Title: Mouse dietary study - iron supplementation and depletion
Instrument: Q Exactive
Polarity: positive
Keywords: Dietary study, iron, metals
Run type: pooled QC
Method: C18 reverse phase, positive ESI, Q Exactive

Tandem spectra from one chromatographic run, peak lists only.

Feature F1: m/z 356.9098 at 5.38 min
"m/z","Int."
"90.977","100"
"220.935","85"
"288.922","31"
"220.913","3"

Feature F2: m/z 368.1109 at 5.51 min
"m/z","Int."
"368.111","100"
"350.100","57"
"158.898","2"
"146.002","2"
"242.136","2"
"179.009","2"

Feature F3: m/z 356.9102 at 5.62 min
"m/z","Int."
"90.977","100"
"220.935","87"
"288.922","31"
"311.378","3"
"220.903","2"

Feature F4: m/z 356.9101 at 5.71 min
"m/z","Int."
"90.977","100"
"220.935","92"
"288.922","38"
"220.913","4"

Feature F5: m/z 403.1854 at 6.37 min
"m/z","Int."
"330.098","100"
"312.087","95"
"312.123","23"
"266.082","23"
"284.092","19"
"358.130","10"
"302.103","6"
"240.101","3"

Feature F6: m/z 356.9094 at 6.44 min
"m/z","Int."
"90.977","100"
"220.935","73"
"288.923","33"
"220.913","3"

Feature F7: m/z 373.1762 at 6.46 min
"m/z","Int."
"300.087","100"
"282.076","19"
"328.118","13"

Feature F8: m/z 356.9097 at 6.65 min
"m/z","Int."
"90.977","100"
"220.935","77"
"288.922","31"
"220.913","3"
"339.233","3"
"220.127","2"

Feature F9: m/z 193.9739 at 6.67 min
"m/z","Int."
"135.045","100"
"171.038","72"
"153.028","70"
"152.948","69"
"170.958","64"
"130.017","61"
"170.974","56"
"111.969","43"
"141.971","43"
"129.979","27"

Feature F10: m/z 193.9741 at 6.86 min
"m/z","Int."
"135.044","100"
"171.038","72"
"111.969","58"
"153.028","56"
"130.018","54"
"170.974","39"
"141.971","35"
"152.948","29"
"170.960","24"
"107.050","19"

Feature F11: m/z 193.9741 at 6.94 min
"m/z","Int."
"135.045","100"
"171.039","70"
"170.958","64"
"130.017","59"
"152.948","47"
"170.973","46"
"153.027","41"
"111.969","40"
"141.971","27"
"155.976","21"

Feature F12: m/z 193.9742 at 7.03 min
"m/z","Int."
"135.044","100"
"130.017","69"
"171.038","65"
"170.958","58"
"111.969","54"
"153.028","45"
"152.948","38"
"170.973","35"
"141.971","29"
"77.881","19"

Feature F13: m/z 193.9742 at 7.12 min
"m/z","Int."
"135.044","100"
"170.959","78"
"171.039","70"
"153.028","65"
"130.018","63"
"170.973","42"
"111.969","40"
"129.980","33"
"152.948","27"
"141.971","26"

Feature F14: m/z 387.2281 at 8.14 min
"m/z","Int."
"268.097","100"
"286.108","35"
"314.139","12"

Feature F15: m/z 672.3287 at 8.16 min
"m/z","Int."
"268.097","100"
"314.139","36"
"286.108","31"

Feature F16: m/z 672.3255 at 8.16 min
"m/z","Int."
"268.097","100"
"314.139","37"
"286.108","32"

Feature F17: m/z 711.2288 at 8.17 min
"m/z","Int."
"398.091","100"
"416.102","25"
"316.086","16"
"370.060","7"
"334.096","4"
"298.075","3"
"328.086","3"
"360.076","3"
"346.096","2"
"711.222","2"

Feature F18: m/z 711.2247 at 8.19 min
"m/z","Int."
"398.091","100"
"416.102","25"
"316.086","16"
"370.060","7"
"334.096","4"
"298.075","3"
"328.086","3"
"360.076","3"
"711.223","2"
"439.117","2"

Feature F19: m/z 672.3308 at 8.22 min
"m/z","Int."
"268.097","100"
"314.139","37"
"286.108","32"

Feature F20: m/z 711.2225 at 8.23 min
"m/z","Int."
"398.092","100"
"416.102","26"
"316.086","16"
"370.060","6"
"334.096","4"
"328.086","3"
"298.076","3"
"360.076","3"
"711.224","3"
"439.117","2"

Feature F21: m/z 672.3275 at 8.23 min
"m/z","Int."
"268.097","100"
"314.139","39"
"286.108","32"

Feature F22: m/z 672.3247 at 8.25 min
"m/z","Int."
"268.097","100"
"314.139","39"
"286.108","32"

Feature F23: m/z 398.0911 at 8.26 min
"m/z","Int."
"398.092","100"
"316.086","60"
"334.096","14"
"298.075","13"
"370.059","10"
"360.076","7"
"346.097","5"
"328.086","5"
"380.318","4"
"220.936","3"

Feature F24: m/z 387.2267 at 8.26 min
"m/z","Int."
"268.097","100"
"286.108","36"
"314.139","15"

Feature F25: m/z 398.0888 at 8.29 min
"m/z","Int."
"398.091","100"
"316.086","60"
"357.204","33"
"380.316","22"
"370.058","14"
"334.097","13"
"90.977","12"
"220.935","11"
"298.073","10"
"276.091","9"

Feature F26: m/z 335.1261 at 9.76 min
"m/z","Int."
"335.126","100"
"91.055","2"

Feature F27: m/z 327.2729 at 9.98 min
"m/z","Int."
"95.016","100"
"327.273","40"
"77.006","27"
"118.032","7"
"271.134","7"
"163.112","5"
"309.262","5"
"83.086","4"
"97.102","3"
"95.086","3"

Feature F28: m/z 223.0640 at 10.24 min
"m/z","Int."
"223.064","100"
"158.972","55"
"140.962","34"
"112.967","31"
"164.082","19"
"96.972","17"
"91.921","16"
"91.926","14"
"90.899","13"
"119.878","12"

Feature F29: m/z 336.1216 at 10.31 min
"m/z","Int."
"336.121","100"
"90.977","26"
"158.964","15"
"226.952","7"
"308.089","2"
"89.060","2"
"303.095","1"
"255.818","1"
"80.948","1"
"326.355","1"

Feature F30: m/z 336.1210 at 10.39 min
"m/z","Int."
"336.121","100"
"90.977","34"
"158.964","22"
"226.952","10"
"308.089","2"
"91.921","1"
"89.061","1"
"292.881","1"
